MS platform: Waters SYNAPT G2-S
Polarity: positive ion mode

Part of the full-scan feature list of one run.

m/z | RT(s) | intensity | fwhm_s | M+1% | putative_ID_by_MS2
651.7352 | 522 | 1.1e4 | 21 | - |
623.3781 | 522 | 1.1e4 | 18 | - |
718.4384 | 522 | 6.4e3 | 21 | - |
711.4502 | 522 | 5.3e3 | 35 | - |
203.1642 | 522 | 3.7e3 | 52 | - |
727.4454 | 522 | 3.3e3 | 35 | - |
103.0755 | 522 | 3.0e3 | 60 | - |
288.1913 | 522 | 2.8e3 | 25 | - |
723.4498 | 522 | 2.4e3 | 30 | - |
184.0735 | 526 | 1.5e5 | 18 | - |
687.4367 | 526 | 8.5e4 | 25 | 73 |
592.3767 | 526 | 8.4e4 | 16 | - |
709.4481 | 526 | 5.9e4 | 21 | 81 |
782.4967 | 526 | 2.9e4 | 13 | 75 |
475.3039 | 526 | 2.7e4 | 13 | - |
684.9586 | 526 | 2.6e4 | 13 | - |
544.0020 | 526 | 2.6e4 | 25 | - |
804.5102 | 526 | 2.3e4 | 13 | 92 |
706.9715 | 526 | 2.0e4 | 16 | - |
240.0995 | 526 | 1.7e4 | 26 | - |
607.7108 | 526 | 1.6e4 | 21 | - |
622.0516 | 526 | 1.5e4 | 18 | - |
695.9274 | 526 | 1.2e4 | 21 | 68 |
620.3966 | 526 | 8.3e3 | 18 | - |
813.5108 | 526 | 6.9e3 | 30 | - |
793.5164 | 526 | 6.6e3 | 13 | - |
635.3989 | 526 | 6.0e3 | 55 | - |
159.1380 | 526 | 5.8e3 | 69 | - |
700.4337 | 526 | 4.8e3 | 34 | - |
601.3647 | 526 | 4.8e3 | 25 | - |
653.4078 | 526 | 4.5e3 | 60 | - |
189.1487 | 526 | 3.3e3 | 51 | - |
249.1697 | 526 | 2.8e3 | 60 | - |
237.1580 | 526 | 2.6e3 | 44 | - |
643.4107 | 531 | 1.0e5 | 14 | 69 |
665.4235 | 531 | 8.4e4 | 18 | - |
760.4845 | 531 | 3.8e4 | 14 | 84 |
546.3537 | 531 | 3.7e4 | 26 | 35 |
578.3558 | 531 | 3.1e4 | 30 | - |
662.9456 | 531 | 2.5e4 | 14 | - |
529.3271 | 531 | 2.2e4 | 13 | - |
592.7003 | 531 | 2.0e4 | 21 | 87 |
758.0046 | 531 | 1.4e4 | 14 | - |
641.3981 | 531 | 1.1e4 | 30 | 95 |
656.0734 | 531 | 8.8e3 | 13 | 102 |
591.0462 | 531 | 7.4e3 | 25 | 116 |
671.0837 | 531 | 6.9e3 | 26 | - |
639.7428 | 531 | 4.7e3 | 34 | - |
685.4212 | 531 | 4.7e3 | 34 | 114 |
705.1059 | 531 | 3.5e3 | 21 | - |
496.3385 | 534 | 4.6e6 | 18 | 27 | LPC 16:0, C24H50NO7P [M+H]+
518.3201 | 534 | 6.6e5 | 18 | 23 | C24H50NNaO7P+
621.3976 | 534 | 5.9e4 | 13 | - |
716.4574 | 534 | 5.0e4 | 13 | 73 |
104.1073 | 534 | 4.6e4 | 21 | - |
738.4707 | 534 | 4.6e4 | 21 | 48 |
713.9791 | 534 | 1.8e4 | 13 | 82 |
629.3846 | 534 | 1.2e4 | 13 | - |
725.4448 | 534 | 8.1e3 | 55 | - |
626.7228 | 534 | 8.0e3 | 38 | 101 |
522.3537 | 539 | 4.4e5 | 14 | - | LPC 18:1, C26H52NO7P [M+H]+
544.3355 | 539 | 6.4e4 | 18 | - |
599.3847 | 539 | 5.8e4 | 14 | 28 |
694.9461 | 539 | 4.3e4 | 14 | - |
789.5057 | 539 | 2.4e4 | 14 | 47 |
811.5171 | 539 | 1.8e4 | 18 | 79 |
597.3728 | 539 | 1.8e4 | 18 | 82 |
692.4670 | 539 | 1.7e4 | 14 | - |
702.4305 | 539 | 1.3e4 | 18 | 68 |
612.0470 | 539 | 1.1e4 | 23 | 121 |
660.7454 | 539 | 8.1e3 | 26 | 99 |
650.4181 | 543 | 6.5e4 | 13 | 71 |
672.9327 | 543 | 4.6e4 | 14 | - |
745.4785 | 543 | 3.5e4 | 13 | 83 |
767.4910 | 543 | 2.9e4 | 18 | 43 |
582.6967 | 543 | 1.6e4 | 21 | - |
658.4063 | 543 | 1.4e4 | 21 | 74 |
646.4044 | 543 | 1.1e4 | 14 | - |
840.5365 | 543 | 1.1e4 | 16 | - |
556.3615 | 543 | 1.0e4 | 21 | - |
680.9178 | 543 | 1.0e4 | 60 | 96 |
631.3940 | 543 | 1.0e4 | 21 | - |
723.4648 | 548 | 3.8e4 | 16 | - |
702.4542 | 548 | 1.6e4 | 18 | - |
636.3939 | 548 | 1.3e4 | 77 | - |
721.4830 | 548 | 1.2e4 | 43 | - |
818.5255 | 548 | 1.1e4 | 18 | - |
684.4271 | 548 | 1.0e4 | 21 | - |
710.4397 | 548 | 9.0e3 | 30 | - |
640.3986 | 548 | 8.0e3 | 51 | - |
614.8795 | 548 | 6.6e3 | 30 | - |
686.4215 | 548 | 4.7e3 | 64 | - |
609.3806 | 548 | 3.9e3 | 43 | - |
728.4610 | 552 | 9.9e4 | 18 | 29 |
815.5100 | 552 | 7.5e4 | 18 | 47 |
679.4374 | 552 | 3.8e4 | 25 | 67 |
773.4889 | 552 | 2.7e4 | 18 | - |
774.4967 | 552 | 2.5e4 | 13 | 64 |
705.4721 | 552 | 2.1e4 | 18 | - |
796.5117 | 552 | 1.5e4 | 18 | - |
602.3780 | 552 | 1.0e4 | 18 | - |
587.3680 | 552 | 9.6e3 | 21 | - |
650.7398 | 552 | 6.3e3 | 25 | 122 |
595.3797 | 556 | 5.7e5 | 16 | - |
639.4053 | 556 | 3.4e5 | 16 | - |
641.4102 | 556 | 2.6e4 | 13 | - |
752.4831 | 556 | 2.3e4 | 30 | 42 |
685.4324 | 556 | 1.5e4 | 48 | - |
665.9152 | 556 | 7.4e3 | 21 | - |
804.0150 | 561 | 9.0e3 | 35 | - |
133.0861 | 561 | 7.6e3 | 81 | - |
177.1122 | 561 | 4.7e3 | 81 | - |
184.0732 | 564 | 2.0e4 | 30 | - |
708.4560 | 564 | 2.0e4 | 23 | 46 |
686.4454 | 564 | 2.0e4 | 26 | - |
697.4459 | 564 | 1.9e4 | 13 | 54 |
653.4172 | 564 | 1.8e4 | 30 | - |
781.5027 | 564 | 1.5e4 | 21 | - |
621.3877 | 564 | 1.0e4 | 51 | - |
654.4120 | 564 | 1.0e4 | 39 | - |
829.5191 | 564 | 9.5e3 | 81 | - |
711.4417 | 564 | 8.5e3 | 39 | - |
785.5028 | 564 | 7.7e3 | 25 | - |
739.4450 | 564 | 7.4e3 | 30 | - |
806.5664 | 564 | 7.2e3 | 39 | - |
720.4407 | 564 | 7.0e3 | 34 | - |
622.3824 | 564 | 6.8e3 | 43 | - |
776.4803 | 564 | 6.3e3 | 39 | - |
737.4731 | 570 | 1.9e4 | 30 | - |
664.4282 | 570 | 1.7e4 | 26 | - |
689.4343 | 570 | 1.5e4 | 42 | - |
759.4887 | 570 | 1.5e4 | 13 | - |
716.4503 | 570 | 1.3e4 | 25 | - |
805.5039 | 570 | 1.1e4 | 47 | - |
669.4080 | 570 | 9.9e3 | 46 | - |
691.4347 | 570 | 8.7e3 | 25 | - |
798.5152 | 570 | 6.9e3 | 35 | - |
625.3795 | 570 | 6.4e3 | 39 | - |
813.5245 | 570 | 5.6e3 | 23 | - |
662.4078 | 570 | 5.2e3 | 43 | - |
746.4676 | 573 | 1.5e4 | 51 | - |
723.4523 | 573 | 1.4e4 | 72 | 56 |
775.4886 | 573 | 1.3e4 | 51 | - |
747.4699 | 573 | 1.3e4 | 65 | - |
672.4187 | 573 | 1.3e4 | 42 | - |
742.4678 | 573 | 1.3e4 | 51 | - |
745.4689 | 573 | 1.3e4 | 46 | 59 |
769.4806 | 573 | 1.2e4 | 35 | - |
786.4905 | 573 | 1.1e4 | 38 | - |
692.4281 | 573 | 1.1e4 | 68 | - |
760.5831 | 573 | 1.1e4 | 46 | 58 |
643.4016 | 573 | 1.0e4 | 56 | 66 |
792.4972 | 573 | 1.0e4 | 56 | - |
670.4163 | 573 | 9.8e3 | 65 | - |
803.4969 | 573 | 9.0e3 | 26 | - |
760.9715 | 573 | 8.4e3 | 55 | 129 |
749.4608 | 573 | 8.4e3 | 44 | - |
709.6370 | 573 | 7.4e3 | 42 | - |
776.8805 | 573 | 7.0e3 | 30 | - |
844.5285 | 573 | 6.9e3 | 71 | - |
780.4838 | 573 | 6.5e3 | 46 | - |
679.9229 | 573 | 6.3e3 | 39 | - |
714.1133 | 573 | 6.3e3 | 55 | - |
752.9748 | 573 | 6.3e3 | 56 | - |
751.9778 | 573 | 5.9e3 | 42 | - |
738.7927 | 573 | 5.7e3 | 65 | - |
763.1397 | 573 | 5.4e3 | 42 | 189 |
812.0062 | 573 | 5.3e3 | 34 | - |
750.8621 | 573 | 5.2e3 | 34 | - |
809.4950 | 573 | 4.9e3 | 16 | - |
753.4701 | 578 | 1.7e4 | 60 | 49 |
748.4725 | 578 | 1.6e4 | 39 | - |
694.4361 | 578 | 1.6e4 | 44 | 51 |
789.4950 | 578 | 1.5e4 | 34 | 67 |
783.4870 | 578 | 1.5e4 | 64 | 37 |
779.4882 | 578 | 1.5e4 | 44 | 62 |
695.4285 | 578 | 1.5e4 | 63 | - |
683.4232 | 578 | 1.4e4 | 39 | - |
721.4469 | 578 | 1.4e4 | 47 | - |
730.4552 | 578 | 1.4e4 | 42 | 66 |
759.4678 | 578 | 1.3e4 | 47 | - |
826.5194 | 578 | 1.3e4 | 60 | 55 |
668.4155 | 578 | 1.3e4 | 56 | - |
699.4418 | 578 | 1.3e4 | 65 | - |
797.4953 | 578 | 1.3e4 | 72 | 53 |
800.5017 | 578 | 1.3e4 | 60 | - |
674.4163 | 578 | 1.3e4 | 81 | - |
645.3999 | 578 | 1.3e4 | 56 | 50 |
732.4552 | 578 | 1.2e4 | 51 | - |
704.4449 | 578 | 1.2e4 | 60 | - |
716.9428 | 578 | 1.2e4 | 30 | 95 |
756.4698 | 578 | 1.2e4 | 73 | - |
700.4373 | 578 | 1.1e4 | 46 | - |
784.4999 | 578 | 1.1e4 | 51 | - |
787.5056 | 578 | 1.1e4 | 30 | 72 |
812.5021 | 578 | 1.1e4 | 44 | - |
771.4711 | 578 | 1.1e4 | 42 | - |
819.5151 | 578 | 1.1e4 | 56 | 82 |
698.4316 | 578 | 1.1e4 | 43 | - |
808.5078 | 578 | 1.1e4 | 56 | 62 |
